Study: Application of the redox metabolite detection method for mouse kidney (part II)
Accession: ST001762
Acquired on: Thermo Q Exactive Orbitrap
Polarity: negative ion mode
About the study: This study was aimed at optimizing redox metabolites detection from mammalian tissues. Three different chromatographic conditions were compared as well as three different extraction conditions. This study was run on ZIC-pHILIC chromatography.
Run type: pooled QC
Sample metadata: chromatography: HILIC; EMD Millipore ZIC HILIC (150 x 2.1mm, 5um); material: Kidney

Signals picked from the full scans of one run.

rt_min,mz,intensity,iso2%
15.96,89.024,3.6e5,-
15.96,138.020,1.0e5,-
15.96,185.155,9.8e4,-
15.96,244.875,9.2e4,-
15.98,100.986,8.6e5,-
16.01,90.971,5.3e5,-
16.01,129.092,2.2e5,-
16.01,111.009,9.1e4,-
16.03,96.977,1.6e5,-
16.08,140.966,1.5e5,-
16.10,135.945,9.9e4,-
16.15,94.993,4.7e5,-
16.20,147.030,1.4e5,-
16.30,91.022,6.3e5,-
16.33,143.108,8.2e5,-
16.33,122.968,6.1e5,-
16.33,204.913,1.8e5,-
16.35,117.929,8.6e5,-
16.35,114.934,3.8e5,-
16.38,241.060,7.6e4,-
16.43,100.986,7.8e5,-
16.43,140.978,3.1e5,-
16.45,94.993,5.0e5,-
16.53,143.108,7.9e5,-
16.55,392.864,8.2e4,-
16.60,156.943,5.3e5,-
16.63,117.929,7.9e5,-
16.65,94.993,5.7e5,-
16.65,90.971,5.3e5,-
16.65,118.927,2.2e5,-
16.65,256.890,8.2e4,-
16.73,122.968,5.3e5,-
16.73,395.969,1.5e5,-
16.77,394.965,8.8e5,-
16.80,396.961,7.8e4,-
16.83,94.993,5.8e5,-
16.83,129.019,2.9e5,-
16.85,117.929,8.0e5,-
16.85,143.108,7.7e5,-
16.88,115.076,5.1e5,-
16.90,239.060,7.8e4,-
16.95,96.977,1.4e5,-
17.00,406.903,2.3e5,-
17.05,129.019,2.4e5,-
17.08,94.993,6.1e5,-
17.10,117.929,6.5e5,-
17.10,120.972,2.1e5,-
17.10,96.977,1.5e5,-
17.13,143.108,7.4e5,-
17.15,281.249,1.9e5,-
17.15,283.264,1.2e5,-
17.28,90.971,5.2e5,-
17.30,122.968,5.2e5,-
17.33,91.022,6.3e5,-
17.33,156.943,4.9e5,-
17.33,115.076,4.8e5,-
17.33,329.925,8.9e4,-
17.35,84.009,5.9e5,-
17.48,91.022,6.1e5,-
17.50,100.986,7.7e5,-
17.50,90.971,5.3e5,-
17.50,109.041,1.1e5,-
17.53,94.993,7.1e5,-
17.53,154.947,7.9e4,-
17.58,143.108,7.9e5,-
17.60,94.993,7.5e5,-
17.63,117.929,7.5e5,-
17.63,250.948,5.8e5,-
17.65,332.897,1.1e5,-
17.70,115.076,4.8e5,-
17.73,91.022,6.2e5,-
17.73,336.868,9.4e4,-
17.75,117.929,6.2e5,-
17.78,156.908,1.8e5,-
17.80,143.108,7.2e5,-
17.83,76.970,2.8e5,-
17.95,100.986,8.0e5,-
17.95,143.108,7.5e5,-
17.95,122.968,4.9e5,-
17.98,94.993,7.4e5,-
17.98,89.024,3.7e5,-
18.00,109.041,7.7e4,-
18.03,90.971,4.6e5,-
18.03,334.896,9.2e4,-
18.08,328.925,5.2e5,-
18.18,90.971,4.9e5,-
18.20,94.993,7.5e5,-
18.20,172.970,4.5e5,-
18.20,154.947,8.0e4,-
18.30,354.879,1.6e5,-
18.33,94.993,7.6e5,-
18.33,117.929,5.7e5,-
18.33,122.968,5.3e5,-
18.35,73.029,2.7e5,-
18.35,154.960,1.7e5,-
18.35,166.054,1.3e5,-
18.38,91.022,6.5e5,-
18.38,115.076,4.7e5,-
18.40,143.108,7.3e5,-
18.40,90.971,4.7e5,-
18.43,122.968,5.5e5,-
18.43,314.886,2.7e5,-
18.55,120.972,3.0e5,-
18.58,180.958,1.5e5,-
18.58,111.009,1.2e5,-
18.58,109.041,1.2e5,-
18.60,115.076,5.1e5,-
18.60,118.041,8.2e4,-
18.63,94.993,8.0e5,-
18.63,176.942,8.1e4,-
18.68,122.968,6.5e5,-
18.68,146.966,1.1e5,-
18.70,121.029,4.8e5,-
18.73,254.919,4.0e5,-
18.78,94.993,8.0e5,-
18.83,140.978,3.4e5,-
18.83,376.861,1.4e5,-
18.88,122.968,6.7e5,-
18.88,89.024,3.6e5,-
18.90,94.993,9.4e5,-
18.90,90.971,4.3e5,-
18.95,143.108,7.2e5,-
18.95,91.022,6.3e5,-
18.98,294.912,1.4e5,-
19.03,117.929,4.1e5,-
19.03,76.970,2.6e5,-
19.03,194.952,2.2e5,-
19.05,276.901,1.0e5,-
19.08,94.993,8.7e5,-
19.08,262.907,2.2e5,-
19.10,146.966,1.8e5,-
19.10,246.930,1.3e5,-
19.13,234.945,1.3e5,-
19.13,244.906,1.3e5,-
19.13,300.917,1.0e5,-
19.13,482.825,7.9e4,-
19.15,328.879,1.9e5,-
19.15,140.978,9.0e5,-
19.18,394.851,1.5e5,37
19.18,434.843,1.4e5,-
19.18,350.870,1.1e5,-
19.18,310.878,1.0e5,-
19.18,355.879,9.8e4,-
19.20,388.865,1.1e5,-
19.20,416.842,9.1e4,-
19.20,382.866,7.5e4,-
19.23,291.895,2.0e5,-
19.23,336.889,8.6e4,-
19.23,371.871,8.6e4,-
19.25,500.815,8.4e4,-
19.25,306.922,1.9e5,-
19.25,96.977,1.6e5,-
19.25,372.894,1.5e5,-
19.25,338.885,8.9e4,-
19.25,352.894,8.2e4,-
19.25,391.867,8.1e4,-
19.27,311.891,1.7e5,-
19.28,523.820,1.1e5,-
19.30,143.108,7.6e5,-
19.30,344.877,2.2e5,-
19.30,450.842,1.5e5,-
19.30,350.892,9.5e4,-
19.30,478.858,9.4e4,-
19.30,356.885,9.2e4,-
19.30,408.856,9.2e4,-
19.30,303.902,8.0e4,-
19.30,91.040,7.6e4,-
19.33,364.874,2.1e5,-
19.33,355.873,7.5e4,-
19.35,91.022,6.9e5,-
19.35,120.972,4.2e5,-
19.35,470.837,1.0e5,-
19.35,714.761,8.6e4,-
19.37,503.823,7.9e4,-
19.38,417.855,1.9e5,-
19.38,397.860,1.8e5,-
19.38,419.867,1.2e5,-
19.38,662.772,1.2e5,-
19.38,568.815,1.0e5,-
19.38,495.834,8.6e4,-
19.38,456.857,7.6e4,-
19.40,143.108,8.4e5,-
19.40,894.704,1.1e5,-
19.40,682.771,9.3e4,-
19.40,555.811,7.6e4,-
19.43,314.900,2.1e5,-
19.43,526.828,1.7e5,-
19.43,838.061,1.5e5,-
19.43,576.803,1.4e5,-
19.43,438.865,1.1e5,-
19.43,147.030,8.6e4,-
19.45,666.282,1.8e5,-
19.45,333.898,1.1e5,-
19.45,735.752,8.6e4,-
19.45,384.876,8.3e4,-
19.48,613.802,1.8e5,-
19.48,772.249,1.3e5,-
19.48,452.853,1.2e5,-
19.48,609.790,1.0e5,-
19.50,629.787,1.2e5,-
